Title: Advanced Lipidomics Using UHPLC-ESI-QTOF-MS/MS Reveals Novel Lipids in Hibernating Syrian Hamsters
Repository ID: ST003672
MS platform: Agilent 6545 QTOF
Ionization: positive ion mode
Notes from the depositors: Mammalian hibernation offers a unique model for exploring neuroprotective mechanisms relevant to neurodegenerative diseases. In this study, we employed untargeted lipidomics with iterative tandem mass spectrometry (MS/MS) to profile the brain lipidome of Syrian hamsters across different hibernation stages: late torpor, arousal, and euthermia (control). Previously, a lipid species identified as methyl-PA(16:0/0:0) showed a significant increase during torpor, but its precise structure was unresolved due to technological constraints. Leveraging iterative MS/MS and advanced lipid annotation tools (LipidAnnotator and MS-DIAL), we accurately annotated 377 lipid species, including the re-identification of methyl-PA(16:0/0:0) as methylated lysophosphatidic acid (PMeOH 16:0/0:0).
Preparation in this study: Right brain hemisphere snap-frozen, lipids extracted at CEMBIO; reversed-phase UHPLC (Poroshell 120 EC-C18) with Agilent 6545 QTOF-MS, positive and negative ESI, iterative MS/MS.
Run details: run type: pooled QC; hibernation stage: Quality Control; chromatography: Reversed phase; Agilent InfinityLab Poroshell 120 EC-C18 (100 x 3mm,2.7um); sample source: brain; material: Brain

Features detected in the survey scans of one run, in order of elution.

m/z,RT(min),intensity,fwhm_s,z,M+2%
1276.351,12.73,2.6e3,5,-,-
673.551,12.73,1.7e3,4,-,-
657.580,12.73,1.7e3,5,-,-
1052.873,12.73,1.4e3,6,1,69
399.357,12.73,8.7e2,41,-,-
924.015,12.73,8.6e2,52,-,-
879.775,12.74,4.1e3,23,1,43
625.519,12.74,1.3e3,5,-,-
312.363,12.74,1.1e3,329,-,-
1523.985,12.74,1.0e3,6,-,-
869.720,12.76,3.8e3,14,1,24
1480.021,12.76,1.6e3,11,1,-
1503.010,12.76,1.6e3,7,-,-
717.579,12.76,1.3e3,5,-,-
702.604,12.76,1.2e3,8,-,-
815.678,12.76,1.1e3,12,-,-
817.610,12.78,8.5e3,4,1,18
833.585,12.78,3.3e3,4,-,-
1013.797,12.78,2.7e3,12,1,29
1258.413,12.78,2.0e3,5,1,72
839.743,12.78,1.0e3,16,-,-
443.344,12.78,8.8e2,39,-,-
791.688,12.78,8.0e2,19,-,-
1451.990,12.79,2.9e3,5,1,46
1430.009,12.79,2.7e3,5,1,-
575.503,12.79,2.5e3,5,-,-
1257.412,12.79,1.5e3,4,-,-
895.784,12.79,1.0e3,6,1,-
886.731,12.79,9.8e2,9,-,-
1218.385,12.79,9.3e2,4,-,-
1002.789,12.79,8.5e2,5,-,-
933.822,12.79,7.7e2,5,-,-
603.534,12.81,3.8e3,7,1,-
1478.005,12.81,2.9e3,5,1,-
721.624,12.81,2.1e3,5,-,-
768.754,12.81,1.9e3,4,-,-
1499.987,12.81,1.7e3,4,1,-
1473.972,12.81,1.4e3,4,1,-
607.603,12.81,1.4e3,19,-,-
1028.805,12.81,1.2e3,6,-,-
659.512,12.81,1.0e3,267,-,-
874.651,12.81,9.3e2,59,-,-
443.341,12.81,7.7e2,8,-,-
950.770,12.83,8.4e3,5,-,-
1456.023,12.83,2.5e3,5,1,-
601.519,12.83,2.1e3,5,-,-
1078.819,12.83,1.9e3,7,1,-
685.614,12.83,1.7e3,5,1,-
736.728,12.83,1.6e3,5,1,-
680.657,12.83,1.4e3,5,-,-
659.594,12.83,1.2e3,6,-,-
654.638,12.83,1.2e3,4,-,-
739.657,12.83,1.0e3,20,-,-
753.671,12.84,3.9e3,8,1,17
697.646,12.84,3.3e3,7,1,-
893.792,12.84,2.2e3,25,1,-
610.611,12.84,2.0e3,6,1,-
712.644,12.84,1.9e3,7,1,-
789.621,12.84,9.4e2,53,-,-
1391.396,12.86,7.4e3,5,-,-
1350.370,12.86,2.4e3,5,1,-
661.575,12.86,1.4e3,11,-,-
934.830,12.86,1.1e3,6,-,-
861.674,12.88,6.3e3,4,1,19
837.726,12.88,3.3e3,5,-,-
656.621,12.88,1.1e3,12,-,-
738.661,12.88,8.2e2,8,-,-
779.689,12.89,1.6e3,20,1,-
655.634,12.89,1.2e3,11,-,-
909.750,12.89,9.5e2,14,-,-
883.735,12.91,7.0e3,15,1,21
842.708,12.91,1.4e3,17,1,39
1331.430,12.91,1.3e3,4,1,-
764.676,12.91,1.0e3,14,-,-
805.702,12.93,2.3e3,9,1,-
847.662,12.93,8.6e2,15,1,-
132.139,12.93,8.1e2,12,-,-
608.608,12.93,8.0e2,18,-,-
767.689,12.94,1.8e3,23,-,-
479.405,12.94,1.2e3,345,-,-
1058.856,12.94,9.7e2,7,-,-
1084.871,12.94,9.1e2,6,-,-
858.731,12.94,7.9e2,17,-,-
962.911,12.96,2.0e3,8,1,31
1054.820,12.96,1.7e3,8,1,-
400.345,12.96,1.1e3,292,-,-
900.746,12.96,9.2e2,10,-,-
319.284,12.96,8.6e2,28,-,-
665.655,12.98,6.4e3,24,1,17
738.744,12.98,2.5e3,6,1,-
831.718,12.98,2.0e3,10,1,-
724.719,12.98,1.7e3,7,1,-
118.123,12.98,1.2e3,148,-,-
790.692,12.98,8.3e2,5,-,-
675.590,12.99,3.3e3,7,1,-
1425.389,12.99,2.3e3,4,1,95
782.770,12.99,2.3e3,6,1,-
481.462,12.99,2.2e3,5,-,-
691.563,12.99,1.2e3,7,1,-
746.698,12.99,9.5e2,14,-,-
425.399,12.99,8.4e2,6,-,-
393.298,12.99,7.7e2,30,-,-
711.661,13.01,8.4e3,7,1,12
1466.416,13.01,8.0e3,5,1,90
1465.415,13.01,5.4e3,5,-,-
898.753,13.01,4.5e3,12,1,-
670.633,13.01,2.7e3,7,1,-
1424.388,13.01,1.5e3,5,-,-
726.661,13.01,1.0e3,17,-,-
577.519,13.01,8.6e2,4,-,-
653.613,13.01,8.2e2,4,-,-
750.743,13.01,8.0e2,8,-,-
895.772,13.01,7.7e2,11,-,-
603.534,13.03,3.3e3,6,1,-
679.671,13.03,3.1e3,21,-,-
1458.039,13.03,2.6e3,5,1,32
1480.022,13.03,2.6e3,6,1,43
1502.003,13.03,1.4e3,4,1,48
908.811,13.03,1.3e3,34,1,-
876.860,13.03,1.2e3,7,-,-
1523.984,13.03,1.1e3,4,1,-
851.766,13.03,1.0e3,9,-,-
793.707,13.04,1.8e3,27,-,-
435.379,13.04,1.8e3,366,-,-
214.253,13.04,1.7e3,368,-,-
860.817,13.04,1.5e3,4,-,-
1406.449,13.04,1.3e3,4,-,-
1041.828,13.04,1.2e3,10,1,-
1009.796,13.04,1.2e3,4,-,-
1004.804,13.04,1.2e3,9,1,-
752.675,13.04,1.2e3,18,-,-
935.779,13.04,9.5e2,6,-,-
897.750,13.06,6.7e3,12,-,-
1408.448,13.06,1.1e3,4,1,-
907.808,13.08,2.0e3,32,-,-
856.724,13.08,1.5e3,16,1,-
1030.819,13.08,1.1e3,11,1,-
921.825,13.08,9.2e2,13,-,-
337.179,13.08,8.2e2,25,-,-
921.744,13.09,3.9e3,5,1,-
819.719,13.09,2.9e3,15,1,-
880.718,13.09,2.8e3,5,1,-
778.691,13.09,1.3e3,12,-,-
901.647,13.09,1.1e3,4,-,-
680.676,13.11,1.6e3,23,-,-
804.707,13.11,7.7e2,10,-,-
138.128,13.13,6.7e3,380,-,-
845.733,13.13,1.9e3,14,1,-
732.547,13.13,9.8e2,324,-,-
131.006,13.14,2.1e3,335,-,-
752.759,13.14,1.3e3,8,1,-
681.654,13.14,1.1e3,31,-,-
1540.435,13.16,5.3e3,5,1,107
1539.433,13.16,3.4e3,4,-,-
1498.408,13.16,1.2e3,4,1,-
796.785,13.16,1.1e3,12,-,-
689.606,13.18,1.3e3,5,-,-
745.629,13.18,1.2e3,8,-,-
761.600,13.18,9.5e2,12,1,-
764.760,13.18,9.3e2,13,-,-
781.703,13.19,5.4e3,7,1,16
740.676,13.19,3.1e3,8,1,-
725.676,13.19,2.9e3,7,1,18
684.650,13.19,9.7e2,9,-,-
766.692,13.21,1.8e3,12,-,-
1112.905,13.21,1.5e3,10,1,33
450.341,13.21,7.7e2,39,-,-
807.719,13.23,4.1e3,10,1,-
771.647,13.23,9.6e2,11,-,-
129.109,13.23,9.1e2,45,-,-
188.965,13.23,8.6e2,26,-,-
694.691,13.24,2.2e3,23,-,-
870.740,13.24,1.8e3,17,1,38
875.694,13.24,1.2e3,15,1,-
891.669,13.24,1.2e3,14,1,-
1086.888,13.24,8.5e2,12,1,-
877.845,13.26,1.7e3,10,1,-
128.126,13.26,1.5e3,12,-,-
813.637,13.26,9.5e2,12,1,-
833.735,13.28,6.6e3,11,1,-
792.708,13.28,2.5e3,12,-,-
797.664,13.28,1.1e3,13,1,-
645.497,13.28,8.9e2,325,-,-
925.777,13.29,6.3e3,14,1,17
951.757,13.29,6.1e3,6,1,28
197.081,13.29,2.9e3,4,-,-
910.731,13.29,1.2e3,4,-,-
884.752,13.29,1.0e3,20,-,-
531.407,13.29,8.1e2,325,-,-
818.723,13.31,1.6e3,11,-,-
695.671,13.31,1.3e3,25,-,-
897.770,13.31,8.3e2,5,-,-
823.679,13.31,8.1e2,5,-,-
859.750,13.33,4.2e3,13,1,-
693.687,13.33,3.9e3,22,-,-
1614.455,13.33,3.7e3,4,1,101
937.796,13.33,2.5e3,8,1,-
1613.454,13.33,2.1e3,5,-,-
935.839,13.33,1.1e3,27,1,-
1573.427,13.33,9.7e2,4,1,-
